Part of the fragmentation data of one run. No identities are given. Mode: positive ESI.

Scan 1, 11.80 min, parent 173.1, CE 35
peaks:
- [156.1, 999]
- [132.0, 212]
- [155.1, 166]
- [145.2, 65]

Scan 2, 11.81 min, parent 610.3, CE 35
peaks:
- [397.3, 999]
- [448.2, 957]
- [398.4, 312]
- [449.2, 294]
- [577.3, 221]
- [195.1, 157]
- [436.1, 157]
- [365.3, 118]
- [368.2, 116]
- [578.3, 94]
- [236.2, 71]
- [366.2, 62]
- [437.3, 41]
- [434.2, 40]

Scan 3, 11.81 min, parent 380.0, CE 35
peaks:
- [312.0, 999]

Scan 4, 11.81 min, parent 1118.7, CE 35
peaks:
- [648.0, 999]

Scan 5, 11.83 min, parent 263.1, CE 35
peaks:
- [132.1, 999]
- [86.2, 71]

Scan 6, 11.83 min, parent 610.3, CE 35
peaks:
- [448.2, 999]
- [397.2, 953]
- [398.2, 271]
- [449.2, 258]
- [577.3, 241]
- [436.2, 146]
- [195.1, 142]
- [368.2, 126]
- [365.3, 111]
- [578.3, 90]
- [236.1, 74]

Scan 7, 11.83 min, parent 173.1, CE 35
peaks:
- [156.1, 999]
- [132.1, 188]
- [155.1, 164]
- [145.2, 54]

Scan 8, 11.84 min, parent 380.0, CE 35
peaks:
- [311.9, 999]

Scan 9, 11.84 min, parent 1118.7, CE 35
peaks:
- [977.7, 999]
- [647.2, 358]
- [501.5, 293]

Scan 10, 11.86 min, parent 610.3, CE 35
peaks:
- [397.2, 999]
- [448.2, 930]
- [398.3, 375]
- [449.3, 366]
- [577.3, 220]
- [578.4, 165]
- [195.1, 151]
- [436.2, 125]
- [368.2, 108]
- [365.2, 102]
- [236.3, 63]
- [366.3, 55]
- [437.4, 49]

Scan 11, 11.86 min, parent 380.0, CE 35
peaks:
- [312.0, 999]
- [311.4, 83]

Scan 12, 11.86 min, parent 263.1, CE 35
peaks:
- [132.2, 999]
- [86.1, 65]

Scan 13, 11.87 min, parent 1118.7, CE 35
peaks:
- [1008.6, 999]
- [1054.4, 290]

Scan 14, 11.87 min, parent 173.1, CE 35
peaks:
- [156.1, 999]
- [132.0, 168]
- [155.2, 163]
- [145.1, 43]
- [131.2, 40]

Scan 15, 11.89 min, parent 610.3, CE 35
peaks:
- [448.2, 999]
- [397.2, 986]
- [449.3, 315]
- [398.3, 275]
- [577.3, 222]
- [195.1, 153]
- [436.2, 139]
- [578.4, 121]
- [365.2, 112]
- [368.2, 84]
- [236.2, 77]
- [592.2, 52]
- [366.3, 47]

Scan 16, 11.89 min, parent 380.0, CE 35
peaks:
- [311.9, 999]

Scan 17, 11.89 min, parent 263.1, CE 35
peaks:
- [132.1, 999]
- [86.2, 81]

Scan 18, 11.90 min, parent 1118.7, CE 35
peaks:
- [824.7, 999]
- [1091.4, 904]
- [1060.5, 628]

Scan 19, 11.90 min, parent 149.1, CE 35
peaks:
- [132.1, 999]
- [133.2, 796]
- [121.2, 120]
- [131.1, 84]
- [103.1, 41]

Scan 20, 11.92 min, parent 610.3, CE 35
peaks:
- [448.2, 999]
- [397.3, 981]
- [449.2, 262]
- [577.3, 240]
- [398.3, 216]
- [436.1, 153]
- [195.2, 131]
- [368.2, 114]
- [365.2, 112]
- [578.3, 93]
- [236.1, 87]
- [366.2, 41]

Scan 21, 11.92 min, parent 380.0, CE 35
peaks:
- [312.0, 999]

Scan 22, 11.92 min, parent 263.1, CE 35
peaks:
- [132.1, 999]
- [86.2, 79]

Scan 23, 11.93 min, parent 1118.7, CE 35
peaks:
- [828.4, 999]
- [943.4, 395]

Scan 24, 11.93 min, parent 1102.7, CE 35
peaks:
- [665.2, 999]
- [666.3, 785]
- [1084.7, 449]
- [647.2, 389]
- [1044.4, 280]
- [485.3, 253]
- [648.4, 244]
- [1083.6, 195]
- [486.3, 182]
- [1043.5, 134]
- [892.4, 116]
- [607.2, 114]
- [608.3, 95]
- [989.4, 89]
- [504.3, 70]
- [893.4, 66]
- [971.5, 58]
- [746.3, 52]

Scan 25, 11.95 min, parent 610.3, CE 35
peaks:
- [448.2, 999]
- [397.2, 932]
- [398.2, 275]
- [449.3, 257]
- [577.3, 230]
- [195.2, 146]
- [436.2, 130]
- [365.2, 115]
- [578.4, 104]
- [368.2, 97]
- [236.2, 71]

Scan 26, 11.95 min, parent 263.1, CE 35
peaks:
- [132.1, 999]
- [86.2, 84]

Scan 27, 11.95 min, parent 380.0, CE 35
peaks:
- [311.9, 999]

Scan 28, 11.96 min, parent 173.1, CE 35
peaks:
- [156.1, 999]
- [131.9, 202]
- [155.2, 181]
- [145.2, 64]

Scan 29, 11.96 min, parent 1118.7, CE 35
peaks:
- [679.5, 999]

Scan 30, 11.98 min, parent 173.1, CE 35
peaks:
- [156.2, 999]
- [155.3, 200]
- [132.1, 155]
- [145.1, 78]
- [131.2, 43]

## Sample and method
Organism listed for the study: Brassica oleracea var. capitata
Acquired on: LTQ-FT (Thermo Fisher Scientific)
Run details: organism: Brassica oleracea var. capitata; cultivar: YR Seisyun; treatment: 0t compost
Data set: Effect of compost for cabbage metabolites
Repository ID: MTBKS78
